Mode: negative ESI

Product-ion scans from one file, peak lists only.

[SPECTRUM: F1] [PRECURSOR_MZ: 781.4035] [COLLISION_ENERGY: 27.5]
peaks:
59.0126/73%
71.0127/14%
73.0284/8%
83.0129/4%
83.0491/5%
96.9592/7%
101.0235/16%
113.0236/5%
125.0237/4%
149.0237/3%
150.0318/4%
165.0551/5%
195.0663/3%
203.0562/6%
451.2855/5%
499.3073/10%
515.3035/5%
517.3181/100%
518.3215/17%
533.3117/10%
559.3286/52%
560.3329/9%
583.2200/5%
589.3386/5%
737.3755/7%
//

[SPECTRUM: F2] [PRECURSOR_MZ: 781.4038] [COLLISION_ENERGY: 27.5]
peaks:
59.0126/86%
71.0127/8%
73.0284/5%
96.9592/8%
101.0234/7%
119.0493/6%
125.0237/4%
135.0295/5%
149.0237/7%
150.0318/17%
163.0397/4%
165.0551/15%
195.0657/11%
329.1026/6%
341.1026/5%
343.1192/12%
344.1261/9%
359.1505/20%
371.1507/11%
409.2746/3%
451.2858/5%
469.2981/6%
499.3077/11%
511.3068/5%
517.3181/100%
518.3210/16%
541.3168/4%
733.2864/8%
//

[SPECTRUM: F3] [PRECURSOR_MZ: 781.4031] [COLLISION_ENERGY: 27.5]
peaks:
59.0126/41%
451.2867/5%
469.2968/17%
541.3187/5%
559.3284/100%
560.3317/19%
//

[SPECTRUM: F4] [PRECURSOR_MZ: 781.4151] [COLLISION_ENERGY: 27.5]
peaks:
71.0127/4%
78.9579/56%
78.9847/3%
79.9563/7%
80.9641/34%
81.0333/2%
83.0490/5%
94.9798/8%
96.9687/14%
122.9749/2%
125.0238/2%
134.9748/3%
148.9906/3%
152.9850/2%
152.9951/11%
163.1121/4%
164.9858/6%
165.1277/2%
209.1182/47%
210.1213/2%
223.0017/4%
225.0075/9%
227.1286/2%
241.0122/24%
255.2332/28%
256.2373/2%
259.0225/2%
763.3981/3%
781.4128/100%
//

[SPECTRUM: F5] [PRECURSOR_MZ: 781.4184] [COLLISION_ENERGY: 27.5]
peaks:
117.0337/16%
119.0494/8%
145.0289/100%
146.0322/5%
163.0395/7%
455.3177/5%
485.3283/12%
649.3758/67%
650.3786/13%
781.4188/18%
//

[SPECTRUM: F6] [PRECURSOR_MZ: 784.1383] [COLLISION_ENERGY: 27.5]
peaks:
59.0126/15%
61.9871/10%
65.0021/7%
83.0128/7%
107.0129/13%
125.0235/16%
137.0239/12%
151.0031/44%
167.0344/9%
169.0136/7%
178.9982/48%
193.0136/10%
201.0562/6%
205.0137/7%
211.0398/7%
243.0303/10%
256.0376/6%
257.0442/6%
267.0301/7%
350.0436/8%
351.0498/7%
363.0518/15%
367.0464/10%
391.0466/12%
401.0304/8%
409.0591/11%
419.0418/80%
420.0452/9%
519.3329/17%
553.0997/13%
557.0742/10%
575.0840/67%
576.0894/12%
583.1115/26%
721.1428/100%
722.1437/20%
//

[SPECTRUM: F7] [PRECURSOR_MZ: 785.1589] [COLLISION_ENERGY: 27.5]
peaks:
121.0288/7%
125.0236/16%
139.0397/5%
145.0288/3%
149.0238/22%
151.0031/6%
161.0239/5%
177.0189/32%
178.9979/9%
193.0138/8%
203.0352/5%
221.0091/36%
229.0144/3%
229.0505/5%
247.0246/11%
247.0613/4%
271.0616/4%
279.0516/11%
297.0406/4%
315.0517/4%
359.0415/100%
360.0444/9%
//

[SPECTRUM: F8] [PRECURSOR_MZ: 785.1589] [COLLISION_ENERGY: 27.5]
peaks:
63.0228/5%
65.0021/7%
83.0127/6%
93.0334/4%
107.0129/14%
125.0237/5%
137.0238/4%
151.0031/40%
169.0137/8%
178.9982/34%
193.0140/9%
205.0140/4%
211.0401/4%
213.0556/12%
219.0298/12%
227.0349/7%
229.0505/6%
239.0351/12%
241.0507/24%
267.0305/7%
347.0564/4%
365.0678/6%
375.0515/42%
376.0561/5%
393.0623/25%
403.0468/27%
419.0419/12%
421.0572/36%
465.0470/100%
466.0502/13%
611.1052/33%
612.1104/6%
621.0900/6%
639.1000/30%
640.1042/5%
785.1584/21%
//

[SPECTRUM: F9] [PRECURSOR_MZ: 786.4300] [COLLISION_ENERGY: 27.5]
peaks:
61.9871/100%
//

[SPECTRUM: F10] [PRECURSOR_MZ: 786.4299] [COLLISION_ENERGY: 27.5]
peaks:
61.9871/100%
//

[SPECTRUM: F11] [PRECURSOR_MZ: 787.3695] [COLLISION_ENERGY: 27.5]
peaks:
59.0126/16%
71.0127/9%
73.0284/10%
83.0127/4%
96.9591/3%
101.0235/11%
125.0237/7%
485.3283/8%
503.3390/100%
504.3424/18%
545.3489/9%
//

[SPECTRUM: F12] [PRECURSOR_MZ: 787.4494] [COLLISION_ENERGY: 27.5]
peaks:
59.0126/5%
71.0127/4%
83.0491/5%
96.9591/6%
97.0650/4%
101.0234/4%
121.0287/11%
163.1124/4%
171.1022/6%
193.1230/6%
209.1181/100%
210.1214/5%
225.1495/9%
227.1288/12%
235.0820/7%
243.1602/4%
253.0932/14%
313.0724/7%
341.2337/61%
342.2375/5%
//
